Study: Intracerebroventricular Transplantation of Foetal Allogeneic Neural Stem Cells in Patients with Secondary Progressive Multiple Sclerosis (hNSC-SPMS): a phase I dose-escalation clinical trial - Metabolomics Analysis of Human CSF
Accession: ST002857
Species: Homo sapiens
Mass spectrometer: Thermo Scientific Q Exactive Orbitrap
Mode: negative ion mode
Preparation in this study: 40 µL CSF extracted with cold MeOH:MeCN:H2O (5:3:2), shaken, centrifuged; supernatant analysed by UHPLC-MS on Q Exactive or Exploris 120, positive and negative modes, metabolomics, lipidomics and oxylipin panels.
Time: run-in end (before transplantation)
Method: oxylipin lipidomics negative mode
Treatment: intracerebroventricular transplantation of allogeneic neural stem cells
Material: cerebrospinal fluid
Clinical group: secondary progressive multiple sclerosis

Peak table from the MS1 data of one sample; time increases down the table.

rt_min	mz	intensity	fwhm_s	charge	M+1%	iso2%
5.01	441.0326	2.0e5	2	1	35	20
5.01	228.9658	1.6e5	3	-	-	-
5.01	407.1873	1.1e5	9	1	25	-
5.01	271.0131	9.5e4	2	-	-	-
5.01	553.1272	8.7e4	2	1	33	-
5.01	302.0049	8.0e4	3	-	-	-
5.01	463.2339	6.7e4	25	1	28	-
5.01	377.0389	6.5e4	2	-	-	-
5.01	381.2318	6.5e4	3	-	-	-
5.01	347.0112	5.6e4	2	-	-	-
5.01	303.0021	5.0e4	3	-	-	-
5.01	727.4438	3.4e4	2	1	45	-
5.01	229.9652	3.0e4	2	-	-	-
5.01	389.0588	2.3e4	2	-	-	-
5.02	544.3855	1.2e5	3	1	30	-
5.02	337.2151	5.5e4	2	-	-	-
5.02	323.2204	4.9e4	3	-	-	-
5.02	351.2517	2.6e4	6	-	-	-
5.02	634.3340	2.6e4	3	-	-	-
5.02	107.0237	2.5e4	24	-	-	-
5.02	160.9727	2.4e4	12	-	-	-
5.02	427.0502	2.0e4	4	-	-	-
5.02	566.3463	2.6e5	3	1	35	-
5.02	255.2329	2.1e5	5	1	19	-
5.02	347.2439	1.3e5	2	-	-	-
5.02	283.2643	1.1e5	4	1	20	-
5.02	248.9601	7.8e4	14	-	-	-
5.02	227.2012	7.2e4	3	-	-	-
5.02	299.2016	6.8e4	2	-	-	-
5.02	506.0514	3.7e4	3	-	-	-
5.02	116.9195	3.2e4	9	-	-	-
5.02	452.2782	2.8e4	2	-	-	-
5.02	167.0816	2.6e4	24	-	-	-
5.02	512.2370	2.5e4	20	-	-	-
5.02	281.2488	2.3e4	5	-	-	-
5.03	226.0064	2.4e5	5	1	9	5
5.03	227.0040	1.8e5	3	-	-	-
5.03	483.0407	1.4e5	5	1	37	54
5.03	208.9754	3.5e4	2	-	-	-
5.03	291.0160	3.2e4	3	-	-	-
5.03	446.1609	2.7e4	3	-	-	-
5.03	701.1651	2.6e4	1	-	-	-
5.03	556.3177	2.5e4	2	-	-	-
5.04	647.1097	2.9e5	3	1	52	71
5.04	509.1003	1.3e5	4	1	41	25
5.04	613.0751	8.7e4	3	1	61	32
5.04	307.0471	7.8e4	3	-	-	-
5.04	653.4063	5.2e4	2	1	34	-
5.04	233.0280	4.1e4	3	-	-	-
5.04	674.1283	3.3e4	2	-	-	-
5.04	222.6836	3.1e4	3	-	-	-
5.04	159.0084	3.1e4	3	-	-	-
5.04	429.2857	2.9e4	3	-	-	-
5.04	611.1330	2.8e4	1	-	-	-
5.04	356.1868	2.6e4	3	-	-	-
5.04	675.1297	2.5e4	1	-	-	-
5.04	358.9933	2.2e4	8	-	-	-
5.04	134.8934	2.1e4	12	-	-	-
5.04	425.2576	2.9e4	3	-	-	-
5.04	305.2157	2.6e4	3	-	-	-
5.05	569.0675	1.4e5	3	1	52	38
5.05	559.0387	6.0e4	3	1	46	67
5.05	451.0227	2.5e4	3	-	-	-
5.05	434.0116	2.4e4	3	-	-	-
5.05	223.3786	2.0e4	3	-	-	-
5.06	375.0248	7.8e4	11	-	-	-
5.06	342.2650	3.0e4	3	-	-	-
5.06	133.0396	2.4e4	24	-	-	-
5.07	299.2591	5.2e4	3	-	-	-
5.07	509.0280	2.3e4	4	-	-	-
5.08	537.0956	5.4e4	4	1	39	-
5.08	551.1118	1.9e4	5	-	-	-
5.08	502.3751	3.1e4	2	-	-	-
5.08	508.0304	2.6e4	4	-	-	-
5.09	531.3174	8.3e4	3	1	24	-
5.09	699.0766	1.1e5	4	1	58	51
5.09	533.0050	2.6e4	3	-	-	-
5.09	564.3446	2.4e4	3	-	-	-
5.09	127.0864	2.3e4	24	-	-	-
5.10	539.0934	1.8e5	3	1	44	-
5.10	602.0891	1.2e5	4	1	50	34
5.10	305.9635	9.9e4	3	-	-	-
5.10	507.0019	8.8e4	3	1	40	-
5.10	653.0863	8.3e4	4	1	36	-
5.10	561.0569	4.8e4	3	-	-	-
5.10	589.0700	3.8e4	3	1	45	-
5.10	539.0125	3.4e4	3	1	41	-
5.10	641.0163	3.1e4	4	1	61	71
5.10	317.0187	2.8e4	3	-	-	-
5.10	643.0584	2.6e4	3	-	-	-
5.10	320.9771	2.3e4	2	-	-	-
5.10	638.1262	2.3e4	4	-	-	-
5.10	607.0001	2.2e4	3	-	-	-
5.10	471.0246	2.0e4	4	-	-	-
5.11	453.0365	2.1e5	3	1	23	-
5.11	347.0112	1.8e5	3	1	21	14
5.11	671.1001	1.8e5	3	1	48	37
5.11	232.9244	1.6e5	3	-	-	-
5.11	465.0559	1.2e5	3	1	36	56
5.11	274.9718	1.2e5	3	-	-	-
5.11	731.0669	7.1e4	4	1	68	67
5.11	581.0472	4.1e4	4	1	58	45
5.11	615.1097	2.5e4	3	-	-	-
5.11	389.0589	2.2e4	3	-	-	-
5.11	342.9603	2.0e4	4	-	-	-
5.11	509.0108	2.6e5	3	1	39	31
5.11	629.1256	2.6e5	4	1	51	31
5.11	350.9698	1.2e5	3	1	25	15
5.11	418.9589	1.0e5	3	1	41	27
5.11	667.0483	9.7e4	3	1	57	40
5.11	393.0168	7.0e4	3	-	-	-
5.11	306.9609	5.5e4	3	-	-	-
5.11	233.9240	3.9e4	3	-	-	-
5.11	499.0435	3.3e4	3	-	-	-
5.11	627.1086	3.3e4	4	-	-	-
5.11	490.9982	2.6e4	3	-	-	-
5.11	563.0361	2.3e4	3	-	-	-
5.11	628.1087	2.2e4	3	-	-	-
5.11	576.9983	2.2e4	3	-	-	-
5.12	671.2680	2.5e5	3	1	33	34
5.12	315.0580	1.7e5	3	-	-	-
5.12	635.0372	1.7e5	3	1	51	66
5.12	645.0661	1.4e5	3	1	66	47
5.12	647.1096	1.3e5	3	1	51	65
5.12	659.0274	1.1e5	4	1	59	49
5.12	240.0637	9.3e4	2	-	-	-
5.12	491.0903	8.7e4	3	1	38	-
5.12	643.1413	6.0e4	4	1	54	34
5.12	701.4275	5.8e4	2	1	56	-
5.12	541.0909	5.7e4	3	1	36	-
5.12	527.0209	4.3e4	3	1	42	-
5.12	725.3239	4.0e4	3	1	52	-
5.12	689.0920	2.6e4	3	1	50	-
5.12	317.0546	2.6e4	3	-	-	-
5.12	700.9824	2.4e4	2	-	-	-
5.12	639.1275	2.4e4	6	-	-	-
5.12	713.0532	2.3e4	3	1	53	-
5.12	691.3983	2.2e4	2	-	-	-
5.12	640.1257	1.9e4	1	-	-	-
5.12	623.1258	6.7e4	4	1	43	37
5.12	701.1658	4.0e4	2	1	44	46
5.12	611.1338	3.9e4	2	1	56	-
5.12	525.0426	3.4e4	3	-	-	-
5.12	698.2868	2.5e4	3	-	-	-
5.12	448.0485	2.3e4	2	-	-	-
5.14	369.1410	8.4e4	3	1	21	-
5.14	415.1467	3.0e4	3	-	-	-
5.14	257.2122	2.1e4	4	-	-	-
5.14	583.2566	5.4e4	3	1	41	-
5.14	201.1127	2.1e4	22	-	-	-
5.15	333.1380	6.9e4	2	-	-	-
5.16	613.0752	5.0e4	4	1	54	36
5.16	553.0366	2.7e4	4	1	44	-
5.19	597.0810	1.8e5	3	1	53	37
5.19	643.0863	6.1e4	3	1	59	40
5.19	569.0672	3.5e4	3	1	53	-
5.19	477.3697	2.9e4	3	-	-	-
5.19	633.0576	2.6e4	3	1	57	75
5.19	222.6820	2.0e4	2	-	-	-
5.19	451.0226	1.9e4	2	-	-	-
5.20	523.0621	2.9e5	3	1	45	29
5.20	271.2280	9.5e4	3	1	15	-
5.20	559.0387	4.7e4	3	1	42	66
5.20	299.2591	4.2e4	3	1	25	-
5.21	113.0707	1.4e5	30	-	-	-
5.21	363.2214	9.4e4	3	1	20	-
5.21	531.3175	6.1e4	3	1	33	-
5.21	434.3041	2.7e4	3	-	-	-
5.21	351.2213	1.9e4	3	-	-	-
5.22	733.1372	1.1e5	2	1	59	48
5.22	723.1082	3.0e4	2	1	48	80
5.24	302.0223	2.1e4	3	-	-	-
5.25	573.0905	8.4e4	2	-	-	-
5.26	599.0594	6.1e4	1	-	-	-
5.26	657.1603	4.8e4	8	-	-	-
5.27	519.1033	1.1e5	2	-	-	-
5.28	136.0504	2.3e5	3	-	-	-
5.28	150.9876	1.3e5	3	-	-	-
5.28	598.1299	1.3e5	2	-	-	-
5.28	165.2609	2.8e5	2	-	-	-
5.28	223.6770	2.4e5	2	-	-	-
5.28	239.6701	2.2e5	2	-	-	-
5.28	137.0439	1.9e5	3	-	-	-
5.28	167.0191	1.6e5	3	-	-	-
5.28	639.1824	1.5e5	3	-	-	-
5.28	133.0677	1.0e5	3	-	-	-
5.28	321.2099	9.7e4	3	-	-	-
5.28	582.6037	8.0e4	2	-	-	-
5.29	136.0467	3.0e5	2	-	-	-
5.29	391.0738	1.4e5	4	-	-	-
5.29	224.6726	1.4e5	2	-	-	-
5.29	118.9608	7.9e4	2	-	-	-
5.29	507.0299	7.5e4	5	-	-	-
5.29	301.0409	2.2e5	3	-	-	-
5.29	164.8179	2.0e5	2	-	-	-
5.29	243.0352	1.9e5	2	-	-	-
5.29	475.3639	1.7e5	3	-	-	-
5.29	159.9746	1.4e5	3	-	-	-
5.29	282.9942	1.3e5	3	-	-	-
5.29	297.5809	1.2e5	2	-	-	-
